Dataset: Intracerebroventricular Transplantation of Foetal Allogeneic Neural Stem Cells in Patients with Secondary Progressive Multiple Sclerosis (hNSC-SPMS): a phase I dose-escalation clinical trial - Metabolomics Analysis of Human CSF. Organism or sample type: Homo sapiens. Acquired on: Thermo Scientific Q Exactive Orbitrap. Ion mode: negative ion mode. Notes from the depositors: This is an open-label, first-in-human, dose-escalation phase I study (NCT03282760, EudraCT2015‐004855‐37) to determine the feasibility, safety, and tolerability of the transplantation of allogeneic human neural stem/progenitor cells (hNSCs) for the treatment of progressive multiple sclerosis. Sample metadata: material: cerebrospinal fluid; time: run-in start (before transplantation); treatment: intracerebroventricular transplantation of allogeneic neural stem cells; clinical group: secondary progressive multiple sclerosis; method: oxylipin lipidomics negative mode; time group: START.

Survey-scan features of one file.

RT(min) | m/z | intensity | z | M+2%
1.93 | 118.9257 | 6.4e4 | - | -
1.93 | 191.9468 | 4.1e4 | - | -
1.94 | 157.0862 | 1.8e5 | 1 | -
1.94 | 118.9316 | 2.1e4 | - | -
1.94 | 188.9326 | 2.0e4 | - | -
1.95 | 243.0183 | 5.6e4 | - | -
1.95 | 132.9224 | 5.6e4 | - | -
1.95 | 136.8934 | 3.7e4 | - | -
1.99 | 131.0352 | 4.5e4 | - | -
2.00 | 146.9224 | 7.1e4 | - | -
2.01 | 257.8194 | 2.5e4 | - | -
2.03 | 273.0985 | 4.1e4 | - | -
2.03 | 345.1560 | 2.7e4 | - | -
2.03 | 155.1069 | 2.6e4 | - | -
2.03 | 227.9049 | 2.2e4 | - | -
2.03 | 144.9225 | 3.7e4 | - | -
2.05 | 144.9584 | 9.8e4 | - | -
2.05 | 188.9487 | 9.6e4 | - | -
2.05 | 288.0896 | 2.2e4 | - | -
2.06 | 255.8223 | 2.8e4 | - | -
2.07 | 297.1347 | 4.4e4 | - | -
2.07 | 224.0928 | 2.3e4 | - | -
2.08 | 173.0813 | 9.5e4 | - | -
2.08 | 343.1402 | 4.3e4 | - | -
2.08 | 219.8453 | 3.7e4 | - | -
2.09 | 169.0863 | 3.9e4 | - | -
2.09 | 213.0773 | 3.2e4 | - | -
2.10 | 221.9831 | 2.6e4 | - | -
2.11 | 221.8423 | 2.6e4 | - | -
2.11 | 205.9880 | 2.0e4 | - | -
2.12 | 249.9783 | 2.1e5 | - | -
2.12 | 239.9494 | 2.6e4 | - | -
2.14 | 261.1356 | 3.9e4 | - | -
2.14 | 307.9689 | 6.7e4 | - | -
2.14 | 356.9877 | 2.8e4 | - | -
2.14 | 283.9648 | 2.2e4 | - | -
2.15 | 289.9062 | 2.5e5 | - | -
2.15 | 291.9032 | 1.7e5 | - | -
2.15 | 253.0152 | 1.1e5 | - | -
2.15 | 310.9315 | 9.3e4 | - | -
2.15 | 311.9605 | 6.5e4 | - | -
2.15 | 345.9587 | 4.5e4 | - | -
2.15 | 279.0309 | 4.2e4 | - | -
2.15 | 315.9200 | 3.8e4 | - | -
2.15 | 155.0705 | 3.3e4 | - | -
2.15 | 272.9739 | 3.1e4 | - | -
2.15 | 253.9736 | 3.0e4 | - | -
2.15 | 293.9688 | 2.9e4 | - | -
2.15 | 377.9511 | 2.8e4 | - | -
2.15 | 364.8912 | 2.7e4 | - | -
2.15 | 290.9053 | 2.6e4 | - | -
2.15 | 394.9237 | 2.5e4 | - | -
2.15 | 305.9692 | 2.4e4 | - | -
2.15 | 351.9148 | 2.4e4 | - | -
2.15 | 463.8988 | 2.2e4 | - | -
2.15 | 313.9409 | 2.1e4 | - | -
2.15 | 228.9419 | 2.1e4 | - | -
2.16 | 419.9776 | 1.7e5 | 1 | 40
2.16 | 307.9481 | 1.2e5 | - | -
2.16 | 227.0156 | 6.7e4 | - | -
2.16 | 307.9322 | 5.6e4 | - | -
2.16 | 278.9945 | 5.2e4 | - | -
2.16 | 150.0082 | 4.9e4 | - | -
2.16 | 262.9703 | 4.8e4 | - | -
2.16 | 221.9748 | 3.7e4 | - | -
2.16 | 315.9295 | 3.6e4 | - | -
2.16 | 161.0124 | 3.4e4 | - | -
2.16 | 499.9496 | 3.3e4 | - | -
2.16 | 306.9310 | 3.1e4 | - | -
2.16 | 255.9361 | 3.1e4 | - | -
2.16 | 229.0113 | 2.8e4 | - | -
2.16 | 141.0547 | 2.7e4 | - | -
2.16 | 227.2015 | 2.6e4 | - | -
2.16 | 312.9342 | 2.5e4 | - | -
2.16 | 326.9256 | 2.4e4 | - | -
2.16 | 368.9766 | 2.4e4 | - | -
2.16 | 167.0706 | 2.1e4 | - | -
2.16 | 220.9756 | 3.4e5 | - | -
2.16 | 211.0460 | 2.5e5 | - | -
2.16 | 254.9370 | 2.4e5 | - | -
2.16 | 255.0109 | 2.4e5 | - | -
2.16 | 281.0102 | 1.9e5 | - | -
2.16 | 382.0055 | 1.9e5 | 1 | -
2.16 | 451.9884 | 1.5e5 | 1 | 16
2.16 | 431.9616 | 1.3e5 | 1 | -
2.16 | 166.0397 | 1.2e5 | - | -
2.16 | 310.9632 | 1.1e5 | - | -
2.16 | 265.9652 | 9.1e4 | - | -
2.16 | 256.9339 | 8.6e4 | 1 | -
2.16 | 355.0474 | 7.7e4 | - | -
2.16 | 243.1239 | 7.4e4 | - | -
2.16 | 227.0925 | 6.0e4 | - | -
2.16 | 266.9629 | 5.6e4 | - | -
2.16 | 375.0536 | 5.6e4 | - | -
2.16 | 308.9307 | 5.4e4 | - | -
2.16 | 267.9641 | 5.1e4 | - | -
2.16 | 407.9845 | 4.8e4 | - | -
2.16 | 441.9594 | 4.7e4 | - | -
2.16 | 496.0147 | 4.0e4 | - | -
2.16 | 151.0055 | 3.8e4 | - | -
2.16 | 410.8963 | 3.7e4 | - | -
2.16 | 223.9738 | 3.7e4 | - | -
2.16 | 246.9669 | 3.5e4 | - | -
2.16 | 136.8933 | 3.4e4 | - | -
2.16 | 443.9571 | 2.8e4 | - | -
2.16 | 412.8967 | 2.6e4 | - | -
2.16 | 529.9311 | 2.5e4 | - | -
2.16 | 413.8941 | 2.3e4 | - | -
2.16 | 212.0453 | 2.3e4 | - | -
2.16 | 256.0097 | 2.2e4 | - | -
2.16 | 201.0171 | 2.1e4 | - | -
2.16 | 313.1297 | 2.1e4 | - | -
2.17 | 307.9844 | 2.8e5 | 1 | -
2.17 | 135.0441 | 7.4e4 | - | -
2.17 | 349.9173 | 6.3e4 | - | -
2.17 | 308.9927 | 6.2e4 | - | -
2.17 | 304.9329 | 5.0e4 | - | -
2.17 | 335.8887 | 4.2e4 | - | -
2.17 | 300.9343 | 4.2e4 | - | -
2.17 | 225.1131 | 3.3e4 | - | -
2.17 | 293.9001 | 3.3e4 | - | -
2.17 | 297.9394 | 3.2e4 | - | -
2.17 | 381.0265 | 3.2e4 | - | -
2.17 | 236.9707 | 2.3e4 | - | -
2.17 | 283.1190 | 2.1e4 | - | -
2.18 | 355.9876 | 1.4e5 | - | -
2.18 | 281.9687 | 1.1e5 | - | -
2.18 | 541.2661 | 4.5e4 | - | -
2.18 | 211.0973 | 4.1e4 | - | -
2.18 | 137.0234 | 3.8e4 | - | -
2.18 | 285.1348 | 2.8e4 | - | -
2.18 | 301.9318 | 1.4e5 | - | -
2.18 | 359.9462 | 9.6e4 | - | -
2.18 | 146.9225 | 7.8e4 | - | -
2.18 | 322.0000 | 5.8e4 | - | -
2.18 | 324.9246 | 2.2e4 | - | -
2.18 | 324.0158 | 2.2e4 | - | -
2.19 | 309.9816 | 3.5e4 | - | -
2.19 | 265.9740 | 2.1e4 | - | -
2.20 | 257.1034 | 5.1e4 | - | -
2.20 | 271.9399 | 3.1e4 | - | -
2.20 | 168.9886 | 3.0e4 | - | -
2.20 | 127.0754 | 2.1e4 | - | -
2.20 | 213.1130 | 5.5e4 | - | -
2.20 | 422.0711 | 5.0e4 | - | -
2.20 | 299.1503 | 3.0e4 | - | -
2.20 | 199.0219 | 2.9e4 | - | -
2.21 | 327.9760 | 1.2e5 | - | -
2.21 | 329.9732 | 7.0e4 | - | -
2.21 | 365.9506 | 3.4e4 | - | -
2.21 | 363.9531 | 3.1e4 | - | -
2.21 | 185.0998 | 2.2e4 | - | -
2.22 | 348.0339 | 4.4e4 | - | -
2.22 | 338.0050 | 3.1e4 | - | -
2.23 | 138.0186 | 5.9e4 | - | -
2.24 | 214.1446 | 7.7e4 | - | -
2.24 | 136.8929 | 2.9e4 | - | -
2.25 | 539.2502 | 4.1e4 | - | -
2.25 | 329.1610 | 2.5e4 | - | -
2.25 | 327.1454 | 2.3e4 | - | -
2.25 | 459.9991 | 8.3e4 | 1 | -
2.25 | 183.1021 | 4.2e4 | - | -
2.25 | 255.1968 | 4.1e4 | - | -
2.25 | 332.9332 | 3.6e4 | - | -
2.25 | 375.9328 | 3.6e4 | - | -
2.25 | 232.9884 | 3.3e4 | - | -
2.25 | 273.1351 | 3.2e4 | - | -
2.25 | 263.0088 | 3.1e4 | - | -
2.25 | 288.0438 | 2.7e4 | - | -
2.25 | 315.1454 | 2.6e4 | - | -
2.25 | 179.0708 | 2.6e4 | - | -
2.25 | 283.0077 | 2.3e4 | - | -
2.26 | 535.9970 | 3.3e5 | 1 | 22
2.26 | 365.9040 | 3.2e5 | 1 | 65
2.26 | 277.0158 | 3.0e5 | - | -
2.26 | 340.9644 | 2.2e5 | 1 | 12
2.26 | 242.0378 | 2.0e5 | - | -
2.26 | 287.0447 | 1.9e5 | - | -
2.26 | 226.0066 | 1.7e5 | - | -
2.26 | 243.0358 | 1.6e5 | - | -
2.26 | 279.0128 | 1.4e5 | - | -
2.26 | 227.0042 | 1.2e5 | - | -
2.26 | 311.0029 | 1.2e5 | - | -
2.26 | 330.9352 | 9.0e4 | - | -
2.26 | 485.9777 | 7.9e4 | 1 | -
2.26 | 294.9583 | 7.2e4 | - | -
2.26 | 343.9619 | 6.6e4 | - | -
2.26 | 199.0972 | 5.8e4 | - | -
2.26 | 291.0161 | 5.4e4 | - | -
2.26 | 296.9591 | 5.3e4 | - | -
2.26 | 383.9828 | 4.8e4 | - | -
2.26 | 327.9319 | 4.6e4 | - | -
2.26 | 285.0034 | 4.5e4 | - | -
2.26 | 369.8977 | 4.5e4 | - | -
2.26 | 497.0933 | 4.2e4 | - | -
2.26 | 389.9389 | 4.0e4 | - | -
2.26 | 278.0147 | 4.0e4 | - | -
2.26 | 127.0390 | 4.0e4 | - | -
2.26 | 384.9906 | 3.7e4 | - | -
2.26 | 248.9605 | 3.6e4 | - | -
